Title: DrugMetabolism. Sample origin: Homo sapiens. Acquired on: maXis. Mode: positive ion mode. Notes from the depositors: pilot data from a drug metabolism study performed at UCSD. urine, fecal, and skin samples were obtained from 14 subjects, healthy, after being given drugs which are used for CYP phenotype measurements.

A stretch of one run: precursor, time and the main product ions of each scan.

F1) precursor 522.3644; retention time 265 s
106.016 11
137.104 7
158.049 7
184.071 100
194.113 8
310.809 9
332.244 9
339.232 7
352.969 7
382.238 9
403.795 11
417.181 8
460.139 8
463.220 9
475.274 7
518.279 9
519.110 7
522.361 30

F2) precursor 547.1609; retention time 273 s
104.107 11
159.017 10
184.072 19
223.994 10
247.162 11
249.078 11
274.079 48
359.217 10
423.161 10
454.098 14
502.175 10
506.308 11
511.147 10
513.093 11
529.154 39
544.319 13
545.343 10
547.161 100

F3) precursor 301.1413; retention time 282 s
81.075 8
85.104 8
95.084 16
123.118 6
127.149 9
135.119 18
139.109 6
149.131 24
163.149 8
171.135 10
195.170 8
202.091 12
209.189 8
265.251 10
279.047 10
281.996 9
283.260 15
301.143 100

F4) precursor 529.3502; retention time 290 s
109.102 12
114.064 14
152.077 9
264.231 9
265.215 9
277.220 13
289.171 9
307.186 100
308.189 37
323.240 11
356.000 9
364.175 11
379.313 9
439.089 10
514.417 12
527.199 9
527.317 20
529.350 68

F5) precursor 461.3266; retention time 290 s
81.065 9
109.100 11
119.080 9
140.995 11
156.095 9
207.133 10
235.164 16
277.215 12
293.197 9
311.241 12
331.272 10
349.232 10
391.220 11
423.199 11
429.332 17
445.337 17
459.302 55
461.321 100

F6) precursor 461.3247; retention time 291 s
95.089 15
167.105 12
229.193 13
271.235 12
280.229 11
305.233 12
327.247 11
331.267 11
333.280 12
369.676 12
381.237 14
401.350 17
409.312 19
423.264 11
428.330 16
445.335 27
459.297 14
461.322 100

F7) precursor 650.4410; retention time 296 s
177.115 13
184.072 100
198.158 9
222.979 9
278.986 10
286.894 9
307.207 9
343.236 10
358.776 9
402.171 12
438.301 9
452.350 10
472.080 9
506.046 9
533.400 11
573.169 10
587.229 10
650.443 92

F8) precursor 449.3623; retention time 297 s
140.113 15
182.122 13
209.157 16
297.225 21
315.271 18
387.310 15
388.326 16
389.333 27
403.356 21
405.378 20
411.322 16
413.279 15
413.336 50
415.306 31
431.354 100
433.333 21
447.353 38
449.365 66

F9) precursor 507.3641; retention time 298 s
165.042 15
178.127 12
192.949 13
209.109 13
212.064 13
226.168 12
247.211 12
250.186 12
303.223 12
339.244 26
340.252 23
437.840 13
449.329 14
472.338 12
482.685 13
504.343 15
505.354 70
507.363 100

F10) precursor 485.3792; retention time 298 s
81.069 53
189.164 71
277.223 50
279.224 64
291.231 88
292.233 47
296.225 39
308.302 51
310.247 41
369.230 39
421.368 41
423.349 55
439.217 43
445.226 52
447.348 57
449.362 57
467.372 100
483.314 97

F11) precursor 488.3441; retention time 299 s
225.036 10
225.161 11
232.034 12
253.189 11
273.230 13
291.222 15
300.255 24
340.353 11
341.244 10
389.357 13
402.959 10
433.331 10
453.330 13
471.342 19
485.280 20
485.333 15
486.325 23
488.342 100

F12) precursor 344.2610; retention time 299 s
80.946 7
115.058 8
127.058 9
177.163 7
183.134 4
185.091 11
201.168 7
216.918 4
226.888 7
240.267 10
243.177 5
255.208 6
283.243 5
311.223 8
327.228 15
342.152 4
344.262 100

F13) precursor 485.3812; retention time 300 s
299.258 64
303.236 42
319.234 40
319.263 65
327.222 40
337.240 42
347.258 74
389.342 43
413.347 80
429.338 48
431.355 77
449.370 72
451.288 40
465.360 69
468.379 100
471.352 53
482.351 59
483.348 41

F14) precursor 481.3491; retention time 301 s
109.098 3
174.964 3
175.147 4
284.213 4
307.268 3
321.238 3
339.246 19
403.346 5
415.349 3
423.367 5
427.317 3
447.344 11
449.368 5
465.358 4
466.375 4
479.334 13
479.364 14
481.348 100

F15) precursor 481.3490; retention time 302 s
101.070 4
161.017 4
291.215 4
293.249 5
295.232 5
299.207 4
321.237 8
337.239 4
339.251 30
340.263 9
385.170 5
398.142 5
401.345 4
431.363 6
433.236 6
479.333 15
479.373 17
481.352 100

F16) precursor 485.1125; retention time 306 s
81.070 23
135.116 20
137.095 16
153.128 56
171.137 71
172.137 33
177.122 17
279.235 30
281.242 48
299.257 43
389.342 25
430.357 16
431.357 29
449.376 26
465.358 26
467.314 17
469.325 33
485.114 100

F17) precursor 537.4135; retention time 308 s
95.083 26
131.083 20
223.172 24
293.236 22
363.286 19
365.306 28
387.319 25
389.339 100
390.339 27
483.376 33
484.384 26
501.354 20
501.396 67
503.399 26
519.407 41
534.387 43
535.390 87
537.421 23

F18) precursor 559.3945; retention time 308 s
157.086 7
182.990 8
224.165 8
283.189 12
310.070 7
337.245 10
359.287 8
381.337 10
389.980 8
431.274 9
504.203 8
521.295 9
521.404 14
539.326 8
541.387 17
557.312 11
557.383 40
559.396 100

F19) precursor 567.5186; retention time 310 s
184.121 5
269.179 6
282.281 10
293.081 6
299.304 8
310.310 7
327.334 5
353.190 7
529.268 5
531.416 7
531.441 9
533.326 8
536.353 5
549.517 9
565.372 7
565.420 9
565.564 11
567.515 100

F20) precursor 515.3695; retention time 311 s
135.113 5
179.148 5
225.183 4
279.230 5
298.250 4
330.207 4
389.274 6
401.270 9
403.271 5
407.296 5
431.389 5
459.334 4
477.285 6
499.374 6
512.504 5
513.269 4
513.349 60
515.367 100

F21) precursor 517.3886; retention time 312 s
235.179 11
275.200 11
291.170 13
333.276 10
349.249 12
357.286 10
359.306 10
381.273 11
401.268 14
417.300 15
463.347 23
481.375 12
483.389 19
499.378 86
501.385 22
502.394 10
514.359 21
515.368 100

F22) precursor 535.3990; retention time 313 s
119.086 10
163.144 7
191.180 8
221.149 9
243.071 7
261.043 7
339.251 37
340.249 19
345.278 7
379.284 9
405.303 9
501.221 7
501.390 14
503.412 7
515.378 9
533.292 11
533.379 42
535.398 100

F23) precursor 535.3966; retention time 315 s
131.086 3
133.099 2
219.134 3
237.143 2
253.141 3
285.140 2
287.200 2
319.225 3
337.233 4
339.250 96
340.254 22
391.288 3
403.360 2
532.365 6
533.289 2
533.334 4
533.380 36
535.398 100

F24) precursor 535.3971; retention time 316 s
219.134 5
254.138 1
255.151 1
339.250 65
340.251 13
341.251 2
391.281 1
517.332 1
532.377 2
533.381 24
535.397 100

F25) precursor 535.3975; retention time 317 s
161.130 2
219.135 2
254.145 2
255.150 2
337.239 3
339.250 56
340.253 15
341.257 2
361.260 2
485.401 3
498.286 2
499.381 2
501.391 2
503.410 2
517.389 2
532.367 5
533.381 34
535.400 100

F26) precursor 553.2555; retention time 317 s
156.145 7
203.148 6
239.163 8
261.141 5
293.223 8
383.206 6
409.302 6
423.309 9
490.287 6
511.303 7
514.291 9
517.398 7
539.397 5
550.622 21
551.294 11
551.347 5
551.637 8
553.255 100

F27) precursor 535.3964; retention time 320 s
135.115 7
136.118 5
161.130 7
205.159 5
255.158 11
263.233 5
277.214 5
339.250 100
340.251 20
363.289 5
391.351 6
501.382 4
503.409 8
517.382 5
519.404 15
521.419 12
533.379 23
535.399 100

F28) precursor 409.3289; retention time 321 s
132.087 5
147.115 4
150.098 4
184.060 6
229.193 4
275.198 4
289.291 4
293.116 4
305.713 5
363.320 4
374.295 7
375.344 6
391.311 12
392.365 4
393.344 8
407.271 6
407.314 6
409.327 100

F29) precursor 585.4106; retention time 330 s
305.248 8
309.204 3
339.250 10
361.230 100
362.235 15
363.235 2
565.380 3
583.265 4
583.396 10
585.411 80

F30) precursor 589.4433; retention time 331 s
140.063 5
147.119 4
277.215 9
279.236 5
337.233 5
339.249 37
340.249 14
362.238 10
363.232 5
389.339 5
417.352 4
447.347 4
573.453 7
575.469 5
586.416 10
587.426 35
587.550 100
589.445 91

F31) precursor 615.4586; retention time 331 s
138.053 6
262.253 5
279.234 3
280.231 4
281.251 5
282.249 6
299.256 8
313.292 3
335.212 5
337.232 12
339.254 9
452.080 3
541.459 3
599.470 3
600.451 4
612.432 7
613.444 99
615.462 100

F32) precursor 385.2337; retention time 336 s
109.099 9
113.099 10
125.019 10
136.047 7
146.100 7
202.169 9
215.058 7
226.105 7
283.320 8
288.122 11
338.342 21
339.364 13
358.292 7
367.299 8
383.165 7
383.251 9
383.340 8
385.237 100

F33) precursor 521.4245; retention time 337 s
135.118 16
223.170 20
229.194 16
279.225 22
391.354 31
392.357 15
405.376 37
467.383 21
483.386 21
485.396 38
501.394 26
503.409 100
504.418 40
505.418 50
518.384 15
519.310 14
519.398 45
521.422 27

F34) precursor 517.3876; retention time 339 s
237.146 100
239.164 23
240.165 18
247.166 65
265.175 79
273.182 43
274.191 45
279.232 16
291.191 15
301.207 13
303.228 18
405.370 15
465.374 13
467.392 29
501.390 21
503.403 31
515.369 46
517.389 93

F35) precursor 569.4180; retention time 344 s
151.109 12
167.139 11
169.122 10
193.191 8
245.226 8
263.235 8
281.247 23
299.249 17
311.318 14
312.321 11
346.430 10
348.259 8
517.465 13
551.472 14
566.468 8
566.625 9
567.418 17
569.415 100

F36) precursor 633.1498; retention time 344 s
207.031 2
223.063 3
224.063 3
285.001 2
300.064 2
301.056 2
305.227 2
355.064 3
356.069 2
357.072 8
371.100 6
372.103 4
373.109 5
374.102 2
496.367 2
615.457 2
631.442 3
633.148 100

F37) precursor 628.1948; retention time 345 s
223.062 47
224.062 22
266.997 9
281.053 10
297.080 11
299.058 19
300.060 9
331.104 12
355.068 54
356.063 27
357.068 11
359.025 14
371.101 100
372.099 23
373.094 13
391.198 17
430.094 13
446.117 13

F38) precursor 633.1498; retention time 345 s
167.140 5
223.060 10
227.089 5
331.099 7
351.257 4
355.066 4
357.058 4
371.089 7
373.095 10
374.099 4
544.342 5
557.457 6
613.441 7
615.455 11
616.471 7
630.445 6
631.456 46
633.153 100

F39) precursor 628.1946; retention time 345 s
223.063 62
281.050 18
282.314 12
285.003 20
331.102 100
332.105 29
333.105 14
341.020 12
343.104 32
355.069 91
356.071 27
371.097 58
372.100 24
391.209 12
625.027 13
625.291 13
625.449 14
626.448 17

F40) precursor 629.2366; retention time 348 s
209.098 14
223.064 23
301.245 14
331.100 100
332.107 26
343.103 42
344.109 18
355.074 16
357.065 17
371.101 16
563.366 16
569.344 15
591.392 23
614.471 15
627.282 14
627.406 14
627.675 15
629.236 86

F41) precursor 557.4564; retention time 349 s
111.115 11
199.160 13
217.190 16
231.174 12
233.147 11
263.192 11
266.224 11
307.266 12
317.248 13
339.158 15
340.164 13
521.352 11
521.430 15
539.450 24
541.457 17
555.276 14
555.414 12
557.455 100

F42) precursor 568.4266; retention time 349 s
133.097 19
145.097 20
149.129 14
173.130 19
189.162 15
209.130 23
227.174 13
239.180 15
281.294 17
283.200 13
310.311 19
338.264 21
476.355 26
533.445 14
551.451 15
565.455 22
565.566 15
568.429 100

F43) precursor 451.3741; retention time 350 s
116.891 5
139.147 7
163.136 5
169.124 5
224.216 5
251.231 9
270.316 6
279.232 8
281.069 6
288.267 5
350.139 7
371.367 7
405.367 11
413.339 6
416.353 5
435.378 6
449.365 8
451.378 100

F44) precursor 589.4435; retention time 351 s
227.110 2
277.213 5
279.235 3
280.854 2
299.139 42
300.143 37
301.147 10
302.150 5
311.220 5
339.244 5
343.217 3
418.373 3
529.461 2
575.460 3
586.275 5
587.426 9
587.554 10
589.444 100

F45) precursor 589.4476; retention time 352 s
173.112 7
213.146 5
243.214 5
299.137 30
300.140 63
301.159 16
337.156 6
337.240 6
339.248 9
340.260 5
549.399 7
557.456 5
574.443 5
586.473 5
587.361 7
587.427 11
587.544 7
589.443 100

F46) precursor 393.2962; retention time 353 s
91.053 5
149.022 8
153.161 3
156.140 4
179.180 3
184.074 5
195.112 3
279.114 4
281.176 7
323.252 3
358.311 4
369.797 3
375.363 4
379.321 6
391.160 3
391.324 3
391.365 18
393.302 100

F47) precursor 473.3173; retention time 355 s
101.063 13
165.935 12
166.125 11
190.901 12
227.099 11
249.068 20
305.129 37
361.188 100
362.183 23
363.198 21
384.207 12
394.262 19
413.259 19
417.249 38
418.252 12
445.398 12
471.360 16
473.323 56

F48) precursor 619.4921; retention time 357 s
290.925 1
337.234 4
338.237 1
339.249 28
340.252 4
393.975 1
477.984 1
540.005 2
558.021 1
615.455 1
616.463 2
617.476 22
619.492 100

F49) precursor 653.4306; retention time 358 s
201.036 7
263.242 7
277.207 5
279.243 8
281.245 12
297.243 10
299.258 12
353.151 6
371.164 8
373.189 29
374.188 16
389.186 7
391.198 100
392.202 23
393.193 38
619.425 10
651.432 12
653.427 37

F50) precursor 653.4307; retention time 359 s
230.046 6
263.237 12
281.245 19
299.255 19
325.168 7
371.170 14
373.187 32
375.183 8
389.181 9
391.196 100
392.200 14
393.193 46
394.201 11
395.192 8
405.369 8
619.422 7
621.441 9
653.428 38

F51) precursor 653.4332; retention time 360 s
170.991 15
213.150 8
263.232 11
281.240 9
299.257 15
317.272 8
337.142 7
373.186 52
374.189 19
375.185 12
389.180 11
391.195 100
393.191 30
559.484 7
617.352 7
621.441 7
651.422 8
653.437 42

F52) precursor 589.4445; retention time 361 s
277.221 4
281.242 4
297.251 4
299.140 6
300.134 8
301.144 3
337.162 7
337.233 6
338.242 4
455.337 3
521.352 4
539.321 3
548.487 4
585.492 3
586.460 4
587.443 5
587.546 9
589.445 100

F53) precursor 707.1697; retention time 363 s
150.038 3
223.063 5
249.107 3
282.054 5
355.078 6
356.076 7
357.066 8
361.021 3
371.108 6
372.110 5
373.096 11
429.115 4
430.092 3
431.092 4
447.115 5
646.451 6
705.466 4
707.171 100

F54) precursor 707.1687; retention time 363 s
223.064 3
225.039 3
226.061 2
298.077 2
299.066 3
343.015 2
355.073 3
356.065 3
357.069 2
359.023 3
371.099 4
372.106 4
373.101 8
374.108 2
429.092 3
446.135 2
447.118 5
707.168 100

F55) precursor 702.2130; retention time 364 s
223.063 49
281.049 21
285.008 22
297.082 29
341.017 43
355.069 71
356.068 46
359.024 25
371.103 100
372.102 41
373.100 16
429.086 27
430.085 25
431.085 16
445.123 52
446.126 23
643.421 17
663.447 24

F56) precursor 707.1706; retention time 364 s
223.061 2
225.068 2
283.053 2
299.058 3
355.065 2
357.065 4
371.098 2
372.104 4
373.102 2
374.075 2
385.265 1
430.088 2
431.085 3
446.117 2
447.120 4
514.969 2
704.551 2
707.170 100

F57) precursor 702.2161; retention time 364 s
223.059 65
225.051 34
266.993 34
281.053 50
297.087 47
299.060 33
341.018 25
355.067 68
359.008 28
371.100 100
372.099 51
373.106 28
430.085 39
445.123 43
446.126 36
645.433 21
663.458 65
664.451 25

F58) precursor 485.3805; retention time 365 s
90.977 13
100.114 13
138.089 9
172.079 11
173.073 9
174.060 13
187.005 12
268.297 11
326.286 52
397.743 9
431.199 11
439.390 9
442.227 9
448.262 9
449.427 10
468.342 9
483.327 14
485.381 100

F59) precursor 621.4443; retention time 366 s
331.952 3
337.232 6
339.249 25
340.254 6
341.209 4
393.968 2
477.986 6
478.994 2
540.004 14
541.008 3
555.386 2
558.017 4
618.476 8
618.496 7
619.491 100
621.440 9

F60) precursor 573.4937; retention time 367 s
121.099 14
123.115 15
135.115 19
189.163 11
252.185 11
278.221 12
279.235 12
281.244 16
391.363 10
435.352 14
478.376 13
521.435 11
557.460 15
559.474 28
571.359 12
571.396 17
571.437 27
573.493 100

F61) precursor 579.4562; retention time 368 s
277.215 17
279.231 19
405.371 35
435.344 41
449.361 17
516.486 16
523.450 19
541.454 50
543.473 32
545.489 27
558.456 15
559.475 100
560.470 20
561.483 56
562.481 25
577.414 18
577.485 42
579.457 90

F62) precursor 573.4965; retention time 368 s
121.099 13
141.127 13
156.142 12
197.127 14
215.180 11
241.206 12
263.214 12
263.237 14
281.243 16
403.360 14
405.378 11
457.365 16
541.472 19
555.447 12
559.468 33
570.430 13
571.443 27
573.503 100

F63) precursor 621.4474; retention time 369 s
248.002 4
248.914 7
269.935 8
289.943 9
321.241 4
339.249 23
340.252 7
341.204 10
343.220 4
393.967 9
455.981 6
475.992 8
477.985 6
540.003 38
560.526 6
618.479 15
619.490 100
621.451 18

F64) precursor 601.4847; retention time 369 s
194.997 7
196.959 7
233.230 9
265.243 7
269.136 7
281.243 6
300.263 8
303.248 10
319.222 6
516.491 7
528.398 7
543.420 7
581.456 8
598.456 16
599.359 6
599.398 10
599.466 100
601.481 87

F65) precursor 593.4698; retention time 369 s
123.079 8
163.147 11
245.228 9
263.236 9
277.225 13
279.231 20
281.248 16
315.171 9
319.224 18
327.331 13
339.252 16
549.346 10
575.462 9
579.502 13
590.438 20
591.422 17
591.457 30
593.477 100

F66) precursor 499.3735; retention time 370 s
133.082 8
137.055 11
147.104 10
190.164 8
191.103 9
201.057 7
241.218 9
244.842 7
303.858 10
383.196 11
415.240 7
419.364 10
441.293 15
475.400 7
485.375 7
491.813 7
497.409 7
499.374 100

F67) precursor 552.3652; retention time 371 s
263.132 5
282.275 8
291.267 6
298.345 7
299.300 5
313.280 5
456.300 6
487.429 6
499.451 6
515.387 5
515.439 8
520.477 7
533.478 5
549.433 11
550.307 6
550.491 9
550.630 100
550.688 8

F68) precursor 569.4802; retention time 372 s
111.079 18
154.168 13
159.118 18
181.114 15
185.115 19
191.175 13
193.157 15
223.164 14
239.193 14
263.234 14
279.230 100
280.238 13
281.250 43
283.260 16
299.253 28
317.212 32
566.443 14
567.401 23

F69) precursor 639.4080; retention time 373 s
80.949 13
307.260 6
311.252 5
324.201 29
325.197 8
343.210 6
359.214 11
361.138 9
361.223 17
417.339 5
543.500 7
602.462 7
603.434 100
604.444 35
605.446 6
605.738 7
637.422 7
639.411 16

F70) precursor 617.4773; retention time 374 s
227.926 3
229.916 3
248.920 3
267.934 5
279.237 6
331.953 3
337.168 9
337.233 10
338.184 3
339.165 8
339.252 14
340.252 5
455.994 3
477.986 3
540.000 9
615.452 8
615.578 14
617.476 100

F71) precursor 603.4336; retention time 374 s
135.970 8
174.061 8
187.049 8
195.177 7
319.224 8
320.208 8
324.207 23
325.204 8
376.677 7
432.952 6
437.197 6
489.404 11
491.410 8
571.370 9
600.478 26
601.417 12
601.482 82
603.439 100

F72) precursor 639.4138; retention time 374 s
187.009 8
265.261 8
267.131 7
324.201 18
325.204 6
337.161 6
339.189 9
499.094 7
560.487 5
580.418 5
581.460 5
582.437 9
587.477 5
597.397 5
603.433 100
604.439 50
605.442 11
637.443 13

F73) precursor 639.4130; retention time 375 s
80.946 3
191.104 3
324.203 13
325.200 3
342.161 3
361.156 3
361.238 4
381.797 3
457.213 3
581.464 6
596.394 4
599.408 3
601.431 5
603.437 100
604.437 33
605.440 7
621.434 4
637.436 6

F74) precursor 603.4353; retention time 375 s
184.888 7
214.137 7
267.130 18
268.123 9
320.194 9
324.213 12
325.207 12
357.198 8
369.988 7
502.841 8
522.279 7
531.144 8
559.469 8
600.462 26
601.425 9
601.478 50
601.529 18
603.438 100
